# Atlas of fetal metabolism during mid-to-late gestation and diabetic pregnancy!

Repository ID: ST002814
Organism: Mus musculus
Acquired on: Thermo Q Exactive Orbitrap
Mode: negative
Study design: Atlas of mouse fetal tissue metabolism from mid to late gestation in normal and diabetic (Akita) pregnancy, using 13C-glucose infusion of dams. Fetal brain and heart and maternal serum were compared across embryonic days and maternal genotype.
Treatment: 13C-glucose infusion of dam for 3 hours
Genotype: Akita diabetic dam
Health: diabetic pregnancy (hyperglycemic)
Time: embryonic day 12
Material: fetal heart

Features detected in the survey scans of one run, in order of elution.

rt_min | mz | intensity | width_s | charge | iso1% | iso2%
16.15 | 204.8807 | 8.9e4 | 24 | - | - | -
16.15 | 100.9979 | 6.6e4 | 52 | - | - | -
16.15 | 472.8327 | 5.8e4 | 14 | - | - | -
16.15 | 269.9007 | 5.7e4 | 17 | - | - | -
16.15 | 140.9584 | 5.5e4 | 27 | - | - | -
16.15 | 290.8933 | 5.2e4 | 14 | - | - | -
16.15 | 281.2677 | 2.5e4 | 145 | - | - | -
16.20 | 178.9329 | 2.7e5 | 24 | - | - | -
16.20 | 554.7527 | 1.7e5 | 14 | - | - | -
16.20 | 388.8513 | 1.5e5 | 21 | - | - | -
16.20 | 532.7708 | 1.4e5 | 14 | - | - | -
16.20 | 488.7813 | 1.4e5 | 14 | - | - | -
16.20 | 440.8016 | 1.2e5 | 10 | - | - | -
16.20 | 138.9218 | 1.1e5 | 17 | - | - | -
16.20 | 368.8409 | 1.0e5 | 17 | - | - | -
16.20 | 344.8614 | 9.6e4 | 21 | - | - | -
16.20 | 676.6916 | 7.7e4 | 14 | - | - | -
16.20 | 594.7452 | 7.6e4 | 10 | - | - | -
16.20 | 309.8722 | 5.2e4 | 24 | - | - | -
16.20 | 610.7187 | 4.9e4 | 34 | - | - | -
16.20 | 203.9285 | 4.8e4 | 17 | - | - | -
16.20 | 182.9220 | 4.5e4 | 20 | - | - | -
16.20 | 490.7790 | 3.5e4 | 38 | - | - | -
16.20 | 224.9212 | 3.3e4 | 24 | - | - | -
16.20 | 138.9828 | 3.1e4 | 24 | - | - | -
16.20 | 184.9464 | 2.3e4 | 24 | - | - | -
16.26 | 94.9916 | 2.7e5 | 27 | - | - | -
16.26 | 161.9563 | 2.5e5 | 24 | - | - | -
16.26 | 116.9716 | 2.2e5 | 14 | - | - | -
16.26 | 244.9311 | 1.6e5 | 31 | - | - | -
16.26 | 426.8072 | 1.6e5 | 31 | - | - | -
16.26 | 548.7454 | 1.5e5 | 38 | - | - | -
16.26 | 570.7265 | 1.2e5 | 38 | - | - | -
16.26 | 384.8152 | 1.2e5 | 34 | - | - | -
16.26 | 269.8797 | 1.2e5 | 24 | - | - | -
16.26 | 116.9617 | 1.1e5 | 27 | - | - | -
16.26 | 450.7867 | 1.1e5 | 14 | - | - | -
16.26 | 504.7553 | 1.1e5 | 41 | - | - | -
16.26 | 116.9928 | 9.6e4 | 14 | - | - | -
16.26 | 692.6650 | 7.2e4 | 10 | - | - | -
16.26 | 163.9356 | 6.9e4 | 28 | - | - | -
16.26 | 204.9451 | 6.8e4 | 27 | - | - | -
16.26 | 488.8070 | 6.4e4 | 17 | - | - | -
16.26 | 366.8689 | 6.4e4 | 20 | - | - | -
16.26 | 166.9353 | 5.5e4 | 21 | - | - | -
16.26 | 160.9409 | 5.4e4 | 14 | - | - | -
16.26 | 194.9068 | 5.3e4 | 21 | - | - | -
16.26 | 325.8462 | 5.0e4 | 14 | - | - | -
16.26 | 654.7090 | 4.6e4 | 38 | - | - | -
16.26 | 198.9617 | 3.8e4 | 24 | - | - | -
16.26 | 632.7269 | 3.7e4 | 34 | - | - | -
16.26 | 550.7433 | 3.7e4 | 38 | - | - | -
16.26 | 180.9510 | 3.5e4 | 17 | - | - | -
16.26 | 240.8953 | 3.1e4 | 14 | - | - | -
16.32 | 254.8712 | 2.5e5 | 17 | - | - | -
16.32 | 404.8251 | 2.5e5 | 24 | - | - | -
16.32 | 238.8972 | 2.4e5 | 24 | - | - | -
16.32 | 442.7814 | 2.0e5 | 41 | - | - | -
16.32 | 116.9626 | 1.6e5 | 27 | - | - | -
16.32 | 158.9490 | 1.5e5 | 28 | - | - | -
16.32 | 382.8431 | 1.2e5 | 21 | - | - | -
16.32 | 141.9723 | 1.2e5 | 27 | - | - | -
16.32 | 586.7010 | 1.1e5 | 38 | - | - | -
16.32 | 203.9074 | 1.0e5 | 24 | - | - | -
16.32 | 177.9304 | 1.0e5 | 17 | - | - | -
16.32 | 466.7606 | 1.0e5 | 38 | - | - | -
16.32 | 116.9912 | 9.6e4 | 27 | - | - | -
16.32 | 262.9033 | 9.5e4 | 24 | - | - | -
16.32 | 400.7892 | 8.7e4 | 45 | - | - | -
16.32 | 284.8851 | 8.3e4 | 21 | - | - | -
16.32 | 285.8535 | 8.2e4 | 24 | - | - | -
16.32 | 360.8356 | 8.0e4 | 24 | - | - | -
16.32 | 422.7971 | 7.5e4 | 24 | - | - | -
16.32 | 160.9253 | 6.6e4 | 24 | - | - | -
16.32 | 116.9638 | 6.4e4 | 31 | - | - | -
16.32 | 98.9473 | 6.2e4 | 24 | - | - | -
16.32 | 194.9481 | 6.0e4 | 52 | - | - | -
16.32 | 138.9449 | 5.7e4 | 24 | - | - | -
16.32 | 406.8230 | 5.3e4 | 24 | - | - | -
16.32 | 376.8093 | 4.6e4 | 17 | - | - | -
16.32 | 224.8827 | 4.0e4 | 17 | - | - | -
16.32 | 97.9636 | 3.9e4 | 24 | - | - | -
16.32 | 198.8729 | 3.4e4 | 24 | - | - | -
16.32 | 179.9097 | 2.9e4 | 14 | - | - | -
16.32 | 428.8052 | 2.8e4 | 28 | - | - | -
16.32 | 391.8176 | 2.6e4 | 34 | - | - | -
16.32 | 666.6732 | 2.4e4 | 38 | - | - | -
16.38 | 292.8273 | 2.9e5 | 21 | - | - | -
16.38 | 420.7992 | 2.6e5 | 21 | - | - | -
16.38 | 480.7366 | 2.2e5 | 52 | - | - | -
16.38 | 338.8146 | 1.4e5 | 21 | - | - | -
16.38 | 360.7967 | 1.3e5 | 21 | - | - | -
16.38 | 414.7651 | 1.3e5 | 24 | - | - | -
16.38 | 458.7551 | 1.3e5 | 17 | - | - | -
16.38 | 564.7191 | 1.2e5 | 45 | - | - | -
16.38 | 436.7729 | 1.2e5 | 17 | - | - | -
16.38 | 134.9689 | 1.1e5 | 24 | - | - | -
16.38 | 300.8590 | 1.0e5 | 21 | - | - | -
16.38 | 97.9825 | 9.9e4 | 27 | - | - | -
16.38 | 374.7727 | 9.5e4 | 17 | - | - | -
16.38 | 115.9742 | 9.1e4 | 27 | - | - | -
16.38 | 398.8169 | 8.7e4 | 17 | - | - | -
16.38 | 580.6931 | 8.7e4 | 45 | - | - | -
16.38 | 242.8945 | 8.3e4 | 21 | - | - | -
16.38 | 482.7346 | 8.1e4 | 48 | - | - | -
16.38 | 504.7812 | 7.7e4 | 21 | - | - | -
16.38 | 520.7549 | 7.6e4 | 17 | - | - | -
16.38 | 72.9751 | 7.3e4 | 21 | - | - | -
16.38 | 294.8252 | 7.1e4 | 17 | - | - | -
16.38 | 542.7371 | 6.5e4 | 45 | - | - | -
16.38 | 664.6749 | 5.9e4 | 41 | - | - | -
16.38 | 174.9231 | 5.7e4 | 21 | - | - | -
16.38 | 444.7793 | 5.5e4 | 38 | - | - | -
16.38 | 256.8694 | 5.3e4 | 17 | - | - | -
16.38 | 159.0053 | 5.0e4 | 28 | - | - | -
16.38 | 100.9633 | 5.0e4 | 31 | - | - | -
16.38 | 240.8568 | 4.8e4 | 17 | - | - | -
16.38 | 724.6124 | 4.6e4 | 35 | - | - | -
16.38 | 460.7530 | 4.6e4 | 21 | - | - | -
16.38 | 72.9518 | 4.5e4 | 21 | - | - | -
16.38 | 438.7710 | 4.5e4 | 21 | - | - | -
16.38 | 702.6310 | 4.1e4 | 42 | - | - | -
16.38 | 416.7632 | 4.0e4 | 24 | - | - | -
16.38 | 536.7026 | 4.0e4 | 17 | - | - | -
16.38 | 506.7521 | 3.4e4 | 41 | - | - | -
16.38 | 626.7191 | 3.4e4 | 35 | - | - | -
16.38 | 141.9535 | 2.9e4 | 34 | - | - | -
16.38 | 522.7268 | 2.8e4 | 45 | - | - | -
16.38 | 159.9642 | 2.7e4 | 21 | - | - | -
16.38 | 134.9243 | 2.7e4 | 63 | - | - | -
16.38 | 130.9740 | 2.6e4 | 38 | - | - | -
16.38 | 506.7790 | 2.6e4 | 45 | - | - | -
16.38 | 553.7273 | 2.4e4 | 38 | - | - | -
16.38 | 117.9535 | 2.2e4 | 56 | - | - | -
16.43 | 116.9538 | 1.8e5 | 28 | - | - | -
16.43 | 602.6748 | 9.3e4 | 41 | - | - | -
16.43 | 526.7629 | 5.7e4 | 38 | - | - | -
16.43 | 846.5508 | 5.0e4 | 38 | - | - | -
16.43 | 566.7173 | 4.6e4 | 38 | - | - | -
16.43 | 642.6930 | 4.4e4 | 45 | - | - | -
16.43 | 626.6926 | 3.6e4 | 38 | - | - | -
16.43 | 115.0153 | 3.6e4 | 21 | - | - | -
16.43 | 503.7494 | 3.3e4 | 28 | - | - | -
16.43 | 726.6108 | 3.2e4 | 28 | - | - | -
16.43 | 862.5237 | 3.1e4 | 38 | - | - | -
16.43 | 650.6994 | 3.1e4 | 24 | - | - | -
16.43 | 196.9250 | 3.1e4 | 17 | - | - | -
16.43 | 968.4875 | 3.0e4 | 31 | - | - | -
16.43 | 545.7406 | 2.7e4 | 24 | - | - | -
16.43 | 74.9726 | 2.7e4 | 21 | - | - | -
16.43 | 770.6391 | 2.5e4 | 31 | - | - | -
16.43 | 688.6548 | 2.5e4 | 38 | - | - | -
16.43 | 642.6667 | 2.2e4 | 38 | - | - | -
16.43 | 704.6291 | 2.0e4 | 34 | - | - | -
16.49 | 116.9449 | 1.8e5 | 24 | - | - | -
16.49 | 116.9747 | 1.4e5 | 31 | - | - | -
16.49 | 106.9925 | 8.6e4 | 24 | - | - | -
16.49 | 146.9850 | 7.0e4 | 45 | - | - | -
16.49 | 125.0030 | 6.6e4 | 34 | - | - | -
16.49 | 648.7009 | 5.4e4 | 38 | - | - | -
16.49 | 708.6391 | 4.7e4 | 38 | - | - | -
16.49 | 588.6988 | 4.3e4 | 41 | - | - | -
16.49 | 202.9171 | 2.6e4 | 70 | - | - | -
16.55 | 814.6034 | 5.3e4 | 34 | - | - | -
16.55 | 456.7760 | 4.4e4 | 34 | 1 | 49 | -
16.55 | 952.5138 | 3.3e4 | 31 | - | - | -
16.55 | 776.6466 | 1.7e4 | 14 | - | - | -
16.61 | 830.5766 | 4.4e4 | 38 | - | - | -
16.61 | 509.7573 | 3.7e4 | 31 | - | - | -
16.61 | 936.5412 | 3.4e4 | 31 | - | - | -
16.61 | 920.5685 | 2.7e4 | 14 | - | - | -
16.61 | 387.8199 | 2.1e4 | 14 | - | - | -
16.67 | 182.9970 | 4.1e4 | 31 | - | - | -
16.67 | 628.6913 | 1.9e4 | 31 | - | - | -
16.67 | 184.9857 | 1.9e4 | 21 | - | - | -
16.67 | 94.9692 | 1.7e4 | 56 | - | - | -
16.72 | 445.7810 | 1.7e4 | 35 | - | - | -
16.78 | 116.9760 | 2.7e4 | 45 | - | - | -
16.78 | 525.7305 | 1.8e4 | 24 | - | - | -
16.84 | 582.6913 | 3.8e4 | 45 | - | - | -
16.84 | 658.6671 | 3.5e4 | 17 | - | - | -
16.84 | 618.6484 | 3.5e4 | 28 | - | - | -
16.84 | 680.6485 | 3.1e4 | 38 | - | - | -
16.84 | 604.6726 | 2.8e4 | 42 | - | - | -
16.84 | 522.7521 | 2.6e4 | 17 | - | - | -
16.84 | 740.5863 | 2.5e4 | 38 | - | - | -
16.84 | 718.6029 | 2.1e4 | 21 | - | - | -
16.84 | 802.5873 | 1.9e4 | 17 | - | - | -
16.84 | 400.8153 | 1.8e4 | 24 | - | - | -
16.84 | 764.6307 | 1.7e4 | 21 | - | - | -
16.84 | 644.6645 | 1.5e4 | 17 | - | - | -
16.90 | 436.7735 | 1.4e5 | 21 | - | - | -
16.90 | 374.7728 | 1.2e5 | 21 | - | - | -
16.90 | 496.7108 | 1.1e5 | 24 | - | - | -
16.90 | 558.7110 | 5.0e4 | 21 | - | - | -
16.90 | 183.0302 | 5.0e4 | 49 | - | - | -
16.90 | 596.6674 | 4.9e4 | 17 | - | - | -
16.90 | 498.7087 | 4.8e4 | 24 | - | - | -
16.90 | 474.7294 | 4.7e4 | 21 | - | - | -
16.90 | 438.7711 | 4.7e4 | 21 | - | - | -
